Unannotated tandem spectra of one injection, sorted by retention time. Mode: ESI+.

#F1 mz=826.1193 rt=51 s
624.036  3
623.034  11
622.029  100
205.098  8
189.074  4
188.071  28
146.061  2

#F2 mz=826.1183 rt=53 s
623.031  13
622.029  100
205.097  9
189.072  3
188.070  35

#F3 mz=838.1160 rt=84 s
732.618  2
624.032  3
623.036  7
622.029  100
621.806  2
581.056  2
540.010  4
475.112  2
383.166  2
338.103  3
311.096  3
239.093  2
218.100  3
217.097  16
164.929  2
144.081  18

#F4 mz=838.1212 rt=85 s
624.035  3
623.034  13
622.029  100
621.936  3
540.021  3
217.098  14
144.080  16

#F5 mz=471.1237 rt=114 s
456.232  9
402.147  6
391.115  7
349.001  6
333.186  9
332.031  9
314.108  9
297.077  15
296.077  100
295.097  11
294.111  9
270.116  6
268.088  6
264.075  6
217.118  6
217.082  10
183.088  6
176.068  8
175.123  6
152.103  7
126.053  7
108.054  7

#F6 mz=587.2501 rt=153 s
577.272  5
566.738  5
527.620  4
493.250  4
444.832  5
442.139  5
420.118  6
416.099  6
401.194  5
383.197  4
334.096  4
303.066  16
302.078  13
301.071  100
285.119  6
269.173  10
255.126  5
241.035  4
230.103  4
171.079  5
155.081  7
120.083  5

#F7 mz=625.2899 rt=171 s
623.032  28
622.029  100
558.017  5
541.012  3
540.006  14
477.989  5
475.992  4
455.991  4
415.974  3
413.977  3
393.971  4
351.962  2

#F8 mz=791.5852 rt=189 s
701.336  34
700.344  49
683.314  57
615.324  43
503.199  28
502.194  37
485.210  35
431.195  29
400.197  45
350.134  77
332.124  100
322.123  27
273.124  61
249.088  64
245.126  91
221.092  74
219.115  42
216.134  33
173.129  29
157.100  27
139.088  38
136.075  37

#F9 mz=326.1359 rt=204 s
324.169  13
321.147  15
320.132  28
303.130  31
274.131  13
273.124  12
262.128  15
261.123  67
255.120  17
243.113  79
231.112  17
227.082  13
216.120  14
215.125  14
190.046  12
172.038  12
165.079  15
164.072  53
148.076  21
147.067  77
146.059  100
136.075  60

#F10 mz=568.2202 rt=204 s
565.294  4
524.207  4
478.907  4
379.050  4
378.702  4
362.109  4
306.155  4
264.100  3
263.087  5
244.125  3
228.136  6
198.123  12
198.050  4
197.118  100
196.113  67
182.098  5
178.064  4
172.111  4
156.073  4
136.075  4
117.071  4
116.065  4

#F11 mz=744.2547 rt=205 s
697.351  3
652.294  3
600.736  3
585.772  4
529.044  4
442.121  4
417.080  3
391.154  4
357.152  3
341.091  3
332.146  3
329.108  5
229.119  4
219.145  3
208.072  3
201.124  4
198.120  17
197.117  100
196.112  58
179.070  4
175.122  3
169.100  6

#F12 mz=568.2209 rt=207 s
423.158  2
201.121  2
198.120  15
197.118  100
196.111  62
195.084  3
182.097  2

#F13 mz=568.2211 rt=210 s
198.120  14
197.118  100
196.112  69

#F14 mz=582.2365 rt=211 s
456.267  2
275.139  2
227.076  2
213.145  2
212.138  14
211.134  100
210.127  50
197.119  10
196.110  8
136.074  3

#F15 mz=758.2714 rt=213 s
622.026  5
244.130  2
226.116  3
212.137  15
211.134  100
210.127  48
204.138  2
197.117  2
172.110  2

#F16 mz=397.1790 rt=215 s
356.192  3
330.210  3
330.106  3
236.134  3
235.153  10
234.147  100
216.137  13
210.125  3
205.106  3
204.100  4
202.125  4
201.116  4
196.109  3
192.139  18
177.121  5
177.081  3
176.107  18
165.110  3
164.110  4
163.095  3
148.075  10
136.080  4

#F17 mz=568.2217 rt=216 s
198.121  16
197.118  100
196.112  62

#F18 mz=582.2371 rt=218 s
212.137  18
211.134  100
210.128  51

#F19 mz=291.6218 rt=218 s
272.123  6
266.157  6
229.147  5
228.140  7
214.119  11
213.111  8
212.136  5
212.100  8
211.136  34
211.098  6
210.127  24
206.122  7
198.125  20
197.117  100
196.111  79
191.089  7
186.082  7
183.105  11
156.075  6
119.071  6
106.071  15
98.054  25

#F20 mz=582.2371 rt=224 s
212.137  16
211.133  100
210.127  42

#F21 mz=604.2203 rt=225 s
601.272  3
529.230  3
522.294  3
522.266  3
511.217  5
478.242  2
460.237  3
396.180  2
368.171  3
352.191  4
345.162  2
336.106  2
303.116  2
212.137  12
211.133  100
210.127  63
201.117  2
197.118  5
196.114  5
176.069  2
136.077  3
116.072  4

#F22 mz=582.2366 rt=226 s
212.138  15
211.134  100
210.128  44
197.118  2

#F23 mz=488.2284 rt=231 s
199.098  6
184.105  12
183.102  100
182.096  64

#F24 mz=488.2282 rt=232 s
199.096  6
198.091  7
184.106  11
183.102  100
182.096  72

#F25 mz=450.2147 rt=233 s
447.284  7
317.147  6
316.002  9
295.053  7
288.041  6
271.208  6
260.123  7
258.138  6
253.198  9
229.159  7
194.091  25
193.085  100
166.096  11
165.091  14
163.039  8
161.057  7
150.065  12
147.118  6
135.041  6
134.075  7
133.065  13
84.079  7

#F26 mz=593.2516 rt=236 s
591.284  3
510.170  2
461.274  2
432.144  2
333.219  2
259.141  2
229.162  3
229.133  3
221.126  3
206.122  3
203.175  2
201.138  2
198.121  12
197.165  2
197.117  100
196.112  100
190.093  3
187.114  4
182.097  2
112.112  3

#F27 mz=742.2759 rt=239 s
212.137  17
211.134  100
210.128  48

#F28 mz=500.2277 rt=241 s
253.107  2
213.114  4
212.106  4
198.122  14
197.118  100
196.112  90
181.086  3

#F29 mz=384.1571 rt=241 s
342.167  9
341.160  5
332.211  4
327.144  5
316.196  4
276.096  4
247.089  9
241.131  5
232.134  9
213.093  4
211.128  4
207.100  5
198.121  15
197.117  100
196.113  50
187.118  5
186.051  4
183.107  5
182.095  5
146.060  11
94.066  7
84.961  4

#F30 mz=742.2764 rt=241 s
608.695  3
607.275  3
598.766  3
565.222  3
460.223  4
449.037  4
383.145  3
331.085  3
289.156  3
286.135  4
229.112  3
213.138  3
212.136  12
211.134  100
210.127  56
207.112  4
205.090  5
195.106  4
182.098  3
181.049  3
147.045  3
131.085  3

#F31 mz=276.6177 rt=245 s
272.143  5
232.135  4
198.125  6
197.118  32
196.113  18
185.112  2
184.107  14
183.102  100
182.096  76
181.089  4
176.071  2
169.087  6
166.081  3
158.095  3
156.081  3
134.059  2
119.072  7
118.068  3

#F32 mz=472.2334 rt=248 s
184.105  12
183.102  100
182.096  63

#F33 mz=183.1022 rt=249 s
183.103  100
181.085  44
180.081  67
169.062  7
168.077  13
167.075  23
166.075  48
165.069  48
154.077  6
153.068  11
152.064  7
143.075  5
142.076  7
141.052  5
139.056  9
131.001  7
129.066  9
118.911  5
117.059  9
116.061  4
115.053  6
98.985  4

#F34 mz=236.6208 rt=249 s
205.086  3
200.071  4
199.074  14
198.067  13
184.104  16
183.102  63
182.133  4
182.095  100
181.080  5
180.081  12
169.085  7
167.094  3
167.070  8
166.075  22
165.071  28
152.061  5
144.080  4
118.062  4
117.054  4
104.062  4
103.055  3
81.069  4

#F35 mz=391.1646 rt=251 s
389.252  12
375.215  8
357.185  24
356.186  78
355.180  18
353.254  8
341.165  9
337.070  9
330.205  7
245.159  7
212.136  20
211.134  100
210.128  42
198.119  8
197.116  38
196.113  22
195.103  11
159.114  8
155.088  9
144.043  7
93.074  7
83.084  10

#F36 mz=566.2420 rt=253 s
212.137  15
211.133  100
210.127  39
197.117  3

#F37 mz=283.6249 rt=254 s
232.139  2
214.121  3
213.144  3
212.140  11
211.134  19
210.130  8
199.128  2
198.121  16
197.118  100
196.112  52
183.105  7
158.095  2
119.073  4

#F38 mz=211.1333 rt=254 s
211.134  100
209.115  8
200.078  7
199.072  16
198.114  3
198.073  11
197.110  12
196.111  25
195.103  80
194.099  58
193.045  4
169.108  5
169.069  4
168.091  36
167.084  13
166.078  9
165.070  23
154.078  9
119.069  5
117.037  4
108.048  4
91.054  4

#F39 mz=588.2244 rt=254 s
570.209  3
507.253  3
506.250  7
505.248  4
463.271  2
462.263  8
461.256  3
212.137  14
211.134  100
210.127  41

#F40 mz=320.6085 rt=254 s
293.058  7
280.117  6
277.107  9
274.079  6
270.108  10
256.114  8
247.005  6
244.125  8
220.029  8
212.139  23
211.135  27
210.124  15
208.074  18
201.010  11
198.122  19
197.119  100
196.115  52
192.024  6
183.102  12
182.096  34
180.081  7
177.083  6

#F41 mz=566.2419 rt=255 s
440.279  2
277.076  2
212.137  14
211.134  100
210.128  49
197.118  3
196.111  3
195.103  3

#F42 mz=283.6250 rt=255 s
223.118  3
213.148  3
213.114  4
212.139  9
211.186  3
211.134  21
198.120  14
197.157  3
197.118  100
196.112  56
195.101  5
183.106  13
182.101  8
180.078  4
168.096  3
149.012  4
144.077  4
120.046  3
119.073  3
118.067  3
98.055  3
83.090  3

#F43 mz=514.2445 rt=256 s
212.137  15
211.133  100
211.094  2
210.128  68
198.122  2
197.118  12
196.112  11
195.103  2

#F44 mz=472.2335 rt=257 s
184.106  13
183.102  100
182.096  65

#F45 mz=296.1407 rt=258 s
272.152  3
232.133  3
230.154  20
211.135  2
198.122  15
197.119  100
196.111  63
195.105  4
183.101  21
182.095  28
181.087  3
176.073  2
164.070  2
155.082  4
154.078  2
146.067  3
121.080  2
120.081  19
118.063  3
94.066  5
91.048  3

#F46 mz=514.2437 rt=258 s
514.242  3
481.204  3
480.204  3
227.128  4
226.123  3
213.139  2
212.137  20
211.133  100
211.098  6
210.128  73
210.090  11
197.118  10
196.112  12

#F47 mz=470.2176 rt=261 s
303.051  2
184.106  15
183.102  100
182.096  53

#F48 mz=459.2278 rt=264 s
445.254  2
369.089  5
349.229  2
345.029  3
339.706  2
301.163  3
252.132  2
250.094  2
231.140  2
211.133  3
210.125  3
210.092  4
198.119  5
197.117  61
196.113  100
183.102  13
182.096  19
181.090  4
180.082  2
161.133  3
140.066  2
109.069  3

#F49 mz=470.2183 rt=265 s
184.105  14
183.102  100
182.096  72

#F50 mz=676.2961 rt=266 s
676.301  3
659.287  2
658.288  6
657.282  2
640.283  2
602.285  2
542.255  3
500.268  3
462.518  2
348.111  2
236.959  2
233.164  3
215.138  2
212.136  12
211.134  100
211.099  2
210.128  40
210.092  2
204.081  2
197.117  4
195.105  3
187.062  3

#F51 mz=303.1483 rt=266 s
286.158  6
230.154  5
220.141  2
212.139  12
211.134  52
210.127  23
198.121  13
197.118  100
196.112  47
195.102  2
183.104  6
165.103  2
158.095  3
120.079  3
119.073  7

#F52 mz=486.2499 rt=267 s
198.121  14
197.118  100
196.112  57

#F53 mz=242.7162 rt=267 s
198.122  10
197.118  48
196.112  30
195.104  3
184.107  17
183.102  100
182.096  86
181.087  10
180.083  5
177.077  3
176.068  3
170.093  4
169.087  8
168.077  3
167.077  2
166.072  3
163.065  6
155.083  3
147.042  4
146.060  6
144.042  3
130.071  2

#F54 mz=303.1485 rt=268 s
286.160  5
244.133  2
230.155  6
220.145  2
212.139  17
211.134  61
210.128  29
198.122  14
197.118  100
196.112  63
195.101  3
183.104  6
182.095  3
174.092  3
168.089  2
120.079  5
119.072  7

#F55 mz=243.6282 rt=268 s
198.123  5
197.117  24
196.112  33
184.105  12
183.102  74
182.096  100
181.088  9
180.080  6
174.057  2
170.096  3
169.088  7
167.073  2
166.075  5
165.069  5
163.063  4
162.053  3
147.042  3
146.059  5
91.052  2
81.072  3

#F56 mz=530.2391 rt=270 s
462.264  2
254.116  2
240.138  2
226.116  15
225.113  100
224.107  92
211.136  2
184.088  8
183.102  33
182.096  26
110.071  3

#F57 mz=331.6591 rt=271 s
329.200  14
316.053  5
315.177  3
315.049  18
302.043  3
287.050  3
230.156  14
221.144  3
212.140  17
211.133  79
210.128  46
198.121  12
197.118  100
196.111  51
195.105  3
184.108  4
183.103  8
170.103  3
162.021  4
149.059  9
120.084  4
119.073  7

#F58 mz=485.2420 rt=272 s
198.121  13
197.118  100
196.112  80
182.095  2

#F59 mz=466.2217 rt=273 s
466.225  5
431.213  3
412.164  2
339.118  3
316.143  3
293.206  3
255.121  3
248.148  3
216.057  3
211.133  3
209.111  4
201.163  4
199.113  3
198.121  14
197.117  81
197.090  3
196.112  100
193.103  3
183.102  28
182.097  42
178.127  3
139.050  3

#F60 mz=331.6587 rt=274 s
329.233  7
329.184  5
317.054  6
316.055  15
315.050  100
312.164  5
302.030  5
301.035  6
287.057  15
286.045  6
271.054  5
270.050  20
258.050  10
242.056  5
197.116  9
196.112  13
188.143  5
183.102  6
182.094  10
154.071  5
153.024  8
150.064  6

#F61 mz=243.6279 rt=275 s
200.103  6
199.099  8
198.121  12
197.117  77
196.112  71
184.107  10
183.102  73
182.096  100
181.088  12
180.081  6
173.041  4
172.039  28
169.089  4
166.076  5
165.070  4
163.062  4
146.059  5
144.044  15
116.049  9
99.062  9
91.048  19
90.040  4

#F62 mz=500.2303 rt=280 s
212.100  13
211.098  100
210.091  68
197.119  5
196.111  3
184.087  6
183.102  10
183.081  4
182.097  7

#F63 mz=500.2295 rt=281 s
331.080  2
212.139  13
212.100  10
211.134  63
211.097  81
210.128  27
210.092  100
198.122  6
197.118  45
196.112  32
184.089  2
183.100  8
183.081  4
182.098  9

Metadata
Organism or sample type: Mus musculus
Acquired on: impact
Sample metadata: material: caecum tissue; method: C18 RP-UHPLC, Bruker Maxis Impact, positive ESI; extract: methanol-water (1:1); health: healthy
Title: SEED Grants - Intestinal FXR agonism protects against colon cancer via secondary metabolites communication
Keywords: SEED Grants, Mouse, GNPS, Metabolomics
